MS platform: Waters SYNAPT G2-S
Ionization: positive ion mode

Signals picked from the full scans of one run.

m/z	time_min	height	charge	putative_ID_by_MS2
699.3614	9.07	1.3e4	-
160.0969	9.16	1.0e5	-
203.1391	9.16	4.6e4	-
283.0620	9.22	2.6e4	1
306.0074	9.22	1.4e4	-
369.2485	9.22	1.4e4	1
270.0639	9.30	9.7e4	1	C8H16NO7S+
252.0535	9.30	5.4e4	-
290.0089	9.30	3.7e4	-
510.1933	9.30	3.7e4	1
326.0300	9.30	3.5e4	-
241.9883	9.30	1.6e4	-
143.0818	9.30	1.4e4	-
623.2798	9.30	1.4e4	-
363.9854	9.51	2.5e5	-
243.9440	9.51	5.7e4	-
365.9834	9.51	4.6e4	-
308.0193	9.51	1.8e4	-
195.9771	9.57	9.1e4	-
469.0947	9.65	1.0e5	1
507.0501	9.65	2.7e4	1
165.9666	9.71	3.8e5	-
167.9648	9.71	4.4e4	-
557.8727	9.71	1.9e4	-
401.8540	9.71	1.8e4	-
176.8753	9.80	1.1e6	1
136.9402	9.80	1.6e5	1
234.9168	9.80	1.0e5	-
332.8933	9.80	1.0e5	1
372.8279	9.80	4.9e4	-
528.8466	9.80	4.0e4	-
666.7585	9.80	3.0e4	-
568.7810	9.80	2.7e4	-
804.6704	9.80	2.3e4	-
430.8701	9.80	2.3e4	-
236.9151	9.80	2.0e4	-
764.7342	9.80	1.9e4	-
806.6685	9.80	1.9e4	1
530.8449	9.80	1.8e4	-
374.8263	9.80	1.8e4	-
668.7569	9.80	1.8e4	-
626.8269	9.80	1.7e4	-
330.8181	9.80	1.4e4	-
706.6931	9.80	1.3e4	-
486.8352	9.80	1.3e4	-
200.0680	9.86	3.8e4	-
314.7867	9.86	2.5e4	-
412.7628	9.86	2.2e4	-
510.7391	9.86	1.6e4	-
608.7156	9.86	1.5e4	-
162.1125	9.94	3.5e5	1
103.0390	9.94	2.8e4	-
452.6978	9.94	1.5e4	-
371.1121	10.00	1.4e4	-	C13H19N6O5S+
222.9881	10.20	1.9e5	-
348.0695	10.20	6.9e4	1
385.1277	10.29	2.2e5	1	C14H21N6O5S+
136.0619	10.29	9.2e4	1
130.0499	10.29	7.7e4	1
556.2160	10.29	6.6e4	1
250.0740	10.29	5.9e4	-
134.0270	10.29	4.4e4	-
359.2029	10.35	2.3e5	1	C14H27N6O5+
110.0714	10.35	1.7e5	1
422.1045	10.35	8.6e4	1
156.0767	10.35	7.7e4	1
276.1445	10.35	7.3e4	-
229.1546	10.35	2.0e4	-
304.1972	10.35	1.5e4	-
588.1885	10.43	1.7e5	1
248.1129	10.43	1.7e5	-
308.0917	10.43	2.6e4	-
231.9885	10.43	2.4e4	-
459.1463	10.43	1.7e4	-
179.0485	10.43	1.5e4	-
332.1698	10.49	1.6e5	1
328.0901	10.49	7.9e4	-
290.1342	10.49	5.2e4	-
291.1184	10.49	5.2e4	-
296.0656	10.49	3.6e4	-
309.1288	10.49	3.5e4	1
385.0400	10.49	3.2e4	-
104.1071	10.49	2.9e4	-
555.2324	10.49	2.6e4	-
147.0767	10.49	2.1e4	-
274.1869	10.49	1.5e4	-
290.1594	10.55	5.0e5	1
146.1177	10.55	1.5e5	-
347.0846	10.55	1.2e5	-
288.1437	10.55	4.0e4	-
350.0836	10.55	3.0e4	1
227.0428	10.55	2.0e4	-
303.0949	10.55	1.8e4	-
572.2097	10.55	1.6e4	-
276.1439	10.70	1.1e6	-
160.1335	10.70	6.4e5	1	C8H18NO2+
262.1283	10.70	2.0e5	-
101.0599	10.70	6.7e4	-
526.0371	10.70	2.9e4	-
270.0637	10.70	2.5e4	-
252.0533	10.70	1.4e4	-
296.0658	10.78	6.0e5	1
334.1855	10.78	2.2e5	1
236.9924	10.78	1.0e5	-
560.0771	10.84	1.9e5	-	C15H24N5O14P2+
598.0331	10.84	5.8e4	-
426.0987	10.84	1.9e4	-
258.1103	10.93	4.2e6	1	C8H21NO6P+
104.1074	10.93	2.4e6	1
184.0734	10.93	2.4e5	-	C5H15NO4P+
442.9643	10.93	1.4e5	-
125.0000	10.93	3.8e4	-
240.0994	10.93	2.7e4	-
144.0657	10.93	2.5e4	-
306.1544	10.99	7.7e5	-
381.0788	10.99	4.4e5	1
324.1285	10.99	5.3e4	-
524.0560	10.99	5.0e4	-
145.0497	10.99	3.6e4	-
162.0763	10.99	3.4e4	-
342.1387	10.99	3.2e4	-
274.0922	10.99	2.9e4	-
273.1078	10.99	2.0e4	-
428.0355	10.99	2.0e4	-
291.1188	10.99	1.6e4	-
127.0390	10.99	1.6e4	-
208.0602	10.99	1.5e4	-
325.1128	10.99	1.5e4	-
225.0868	10.99	1.5e4	-
357.2125	11.05	3.9e4	1
369.2126	11.05	3.8e4	1
422.1256	11.05	2.9e4	-
189.1599	11.05	2.7e4	1
365.1052	11.13	1.4e6	1
261.1444	11.13	1.0e6	-	C11H21N2O5+
280.0919	11.13	1.1e5	1
221.0185	11.13	4.8e4	-
344.1466	11.13	4.1e4	-
348.0702	11.19	1.3e6	-
370.0517	11.19	1.0e6	-	C10H14N5NaO7P+
136.0621	11.19	6.1e5	-	C5H6N5+
405.1469	11.19	3.7e4	-
305.0838	11.19	1.7e4	-
633.0061	11.28	9.8e4	-
611.0241	11.28	8.4e4	-
260.1714	11.28	4.8e4	-
426.9901	11.28	4.8e4	-
631.1472	11.28	1.7e4	1
615.1733	11.28	1.6e4	-
198.9743	11.34	2.4e5	-
164.9302	11.34	2.0e5	-
216.9848	11.34	1.1e5	-
104.9925	11.34	9.4e4	-
186.9119	11.34	8.1e4	-
186.9954	11.34	6.2e4	-
195.0028	11.34	3.7e4	-
268.9981	11.34	3.1e4	-
128.9536	11.42	4.0e5	-
316.9202	11.42	1.0e5	-
292.9593	11.42	6.5e4	-
274.9098	11.42	5.0e4	-
234.9174	11.42	4.9e4	-
446.8449	11.42	3.7e4	-
340.8814	11.42	3.6e4	-
398.9225	11.42	3.2e4	-
356.9125	11.42	3.0e4	-
438.9152	11.42	2.7e4	-
380.8735	11.42	2.6e4	-
422.8837	11.42	2.5e4	-
250.9488	11.42	2.5e4	-
480.9253	11.42	2.4e4	-
504.8865	11.42	2.3e4	-
462.8761	11.42	2.1e4	-
379.0836	11.42	2.0e4	-
544.8782	11.42	1.7e4	-
528.8468	11.42	1.7e4	-
610.8502	11.42	1.7e4	-
520.9172	11.42	1.6e4	-
144.9274	11.42	1.3e4	-
142.9480	11.49	3.9e4	-
493.1622	11.49	2.3e4	-
268.9147	11.49	1.9e4	-
206.9402	11.49	1.8e4	-
124.9377	11.49	1.3e4	-
256.9796	11.55	5.3e4	-
234.9977	11.63	7.3e4	-
120.9663	11.63	1.3e4	-
364.1207	11.69	1.1e6	-	C12H23NNaO10+
380.0944	11.69	3.1e5	1
244.0789	11.69	9.0e4	-
366.1249	11.69	2.2e4	-
191.0765	11.69	2.2e4	-
143.0314	11.69	1.6e4	-
428.0352	11.78	3.2e5	-
450.0171	11.78	1.8e5	-
136.0618	11.78	6.4e4	-
484.2747	11.78	2.2e4	-
259.1284	11.84	5.0e4	-
277.1389	11.84	4.7e4	-
213.1231	11.84	4.4e4	-
130.0863	11.84	2.3e4	-
324.1284	11.92	6.9e5	1
342.1390	11.92	5.1e5	1	C12H24NO10+
306.1180	11.92	4.6e5	-	C12H20NO8+
288.1073	11.92	2.4e5	-	C12H18NO7+
162.0761	11.92	1.4e5	-
144.0657	11.92	8.4e4	-
180.0866	11.92	7.7e4	-
346.0403	11.92	7.0e4	-
222.0970	11.92	6.2e4	-
204.0866	11.92	5.0e4	-
156.0655	11.92	4.3e4	-
184.0732	11.92	3.0e4	-
126.0549	11.92	2.4e4	-
368.0216	11.92	1.8e4	-
145.0497	11.92	1.6e4	-
127.0390	11.92	1.3e4	-
138.0548	11.92	1.3e4	-
283.0187	11.98	1.8e5	-
265.0080	11.98	6.8e4	-
567.1951	11.98	5.7e4	-
305.0003	11.98	3.4e4	-
130.0499	11.98	3.2e4	-
112.0506	11.98	2.7e4	-
702.1257	11.98	2.0e4	-
710.3551	11.98	1.6e4	-
273.1076	11.98	1.5e4	-
349.0698	12.05	2.9e4	-
298.0521	12.05	2.7e4	-
425.2380	12.05	2.2e4	-
258.1094	12.05	2.1e4	-
277.1023	12.13	2.2e4	-
422.2230	12.19	1.1e5	-
239.1500	12.19	4.5e4	-
130.0863	12.19	2.2e4	-
428.0352	12.28	2.8e5	1
304.1610	12.28	1.4e5	-
508.0011	12.28	1.3e5	-
450.0168	12.28	4.2e4	-
812.4039	12.28	2.8e4	-
416.2223	12.28	1.6e4	-
283.0185	12.34	1.6e5	-
633.2323	12.34	8.2e4	1
615.2216	12.34	1.9e4	-
427.0937	12.42	4.5e4	-
664.7820	12.42	2.0e4	2
272.1712	12.42	1.7e4	1
847.8960	12.48	2.7e4	2
789.3860	12.48	2.1e4	-
798.1943	12.48	1.6e4	1
280.0953	12.48	1.6e4	-
657.1205	12.48	1.4e4	-
613.1576	12.55	7.9e6	1
484.1152	12.55	2.0e6	1
355.0734	12.55	9.1e5	1
775.2093	12.55	6.3e5	1
635.1385	12.55	5.8e5	1
538.1251	12.55	3.2e5	1
595.1465	12.55	2.7e5	-
651.1125	12.55	2.3e5	1
409.0833	12.55	2.2e5	-
130.0500	12.55	2.2e5	-
307.0825	12.55	1.8e5	-
231.0433	12.55	1.7e5	-
308.0887	12.55	9.8e4	-
757.1983	12.55	9.5e4	-
275.5666	12.55	5.4e4	-
550.1246	12.55	5.2e4	1
348.0696	12.55	4.7e4	-
243.0430	12.55	4.1e4	-
177.0328	12.55	3.4e4	-
421.0829	12.55	3.4e4	-
179.0484	12.55	2.8e4	-
346.0877	12.55	2.2e4	-
759.2033	12.55	1.7e4	-
479.2441	12.55	1.4e4	-
526.1718	12.63	7.5e4	-
486.1797	12.63	6.6e4	1
504.1900	12.63	5.0e4	-
542.1458	12.63	3.0e4	-
325.1122	12.63	2.1e4	-
145.0496	12.63	1.5e4	-
162.0762	12.63	1.5e4	-
527.1563	12.69	2.6e6	1
543.1303	12.69	1.1e6	1
246.0969	12.69	1.3e4	-
508.0010	12.78	2.6e4	1
329.1924	12.99	2.0e4	-
431.2342	12.99	2.0e4	-
184.0735	13.05	2.6e6	-	C5H15NO4P+
104.1071	13.05	1.4e5	-
262.0502	13.05	3.9e4	-
186.0774	13.05	1.8e4	-
250.0931	13.13	4.2e4	-	C10H12N5O3+
399.1429	13.13	2.0e4	-	C15H23N6O5S+
298.0960	13.13	1.5e4	-
295.1491	13.19	2.6e4	1
277.1389	13.19	1.6e4	-
259.1283	13.19	1.4e4	-
542.1457	13.34	8.7e4	-
526.1719	13.34	4.3e4	-
504.1898	13.34	3.0e4	-
345.0768	13.63	2.9e4	-
746.2092	13.78	2.6e4	-
730.2310	13.78	1.4e4	-
704.1977	13.84	1.2e5	-
666.2418	13.84	9.8e4	1
688.2237	13.84	6.3e4	-
847.6085	13.84	1.3e4	-
705.1819	13.92	9.5e5	1
689.2079	13.92	6.6e5	1
839.4009	13.92	7.7e4	-
839.5052	13.92	7.0e4	-
839.3519	13.92	6.6e4	-
839.5525	13.92	6.4e4	1
799.4785	13.92	5.8e4	1
799.4303	13.92	5.7e4	-
799.5265	13.92	5.5e4	-
799.6234	13.92	5.3e4	1
799.5747	13.92	5.3e4	-
839.2516	13.92	4.7e4	-
763.1829	13.92	4.6e4	1
799.6691	13.92	4.5e4	1
839.6040	13.92	4.3e4	-
763.2312	13.92	4.3e4	-
763.1399	13.92	3.7e4	1
763.2737	13.92	3.7e4	-
763.3229	13.92	3.6e4	-
763.0926	13.92	3.5e4	1
839.2024	13.92	2.8e4	2
799.3836	13.92	2.8e4	3
763.4102	13.92	2.6e4	-
763.3662	13.92	2.6e4	-
730.0908	13.92	2.5e4	-
763.0473	13.92	2.5e4	-
730.1311	13.92	2.3e4	-
799.2867	13.92	2.2e4	-
730.1764	13.92	2.2e4	-
799.7643	13.92	2.1e4	-
839.7528	13.92	1.9e4	-
730.0486	13.92	1.9e4	-
729.9557	13.92	1.8e4	-
839.3108	13.92	1.6e4	-
730.0033	13.92	1.6e4	-
729.9161	13.92	1.5e4	-
785.7922	13.92	1.4e4	-
839.1500	13.92	1.3e4	2
808.7452	13.99	2.5e4	-
808.8470	14.05	2.8e4	1
704.1977	14.48	4.8e4	-
688.2229	14.48	1.9e4	-
828.2955	14.84	2.1e4	1
814.1449	14.92	2.9e4	-
814.2350	14.92	2.5e4	-
309.1648	14.92	2.5e4	-
746.2959	14.92	2.4e4	-
813.9645	14.92	2.2e4	-
225.1231	14.92	1.6e4	-
814.5092	14.92	1.3e4	-
814.0527	14.98	2.8e4	-
746.3811	14.98	2.4e4	-
814.3262	14.98	2.3e4	-
746.3015	14.98	2.1e4	3
746.2125	14.98	1.9e4	3
814.4136	14.98	1.7e4	-
613.1566	14.98	1.7e4	1
203.1503	15.04	2.0e5	1
158.1288	15.04	1.6e4	-
116.0707	15.04	1.4e4	-
605.3073	15.19	4.5e4	2
543.1302	15.19	1.4e4	-
266.1595	15.27	2.2e4	1
551.8019	15.27	1.9e4	-
246.1811	15.33	1.6e4	1
832.2382	15.41	7.6e4	1
281.0507	15.76	2.2e4	-
341.0171	15.76	1.5e4	1
841.6650	15.76	1.3e4	1
355.0693	15.82	3.1e4	1
829.6641	15.82	1.5e4	1
815.6483	15.82	1.4e4	1
843.6798	15.90	2.2e4	1
817.6643	15.90	1.9e4	1
831.6801	15.96	1.8e4	1
845.6947	16.10	2.0e4	1
758.2190	17.12	6.2e4	1
684.2005	17.12	5.4e4	1
761.2179	17.40	1.7e4	1
611.1825	17.46	1.5e4	-
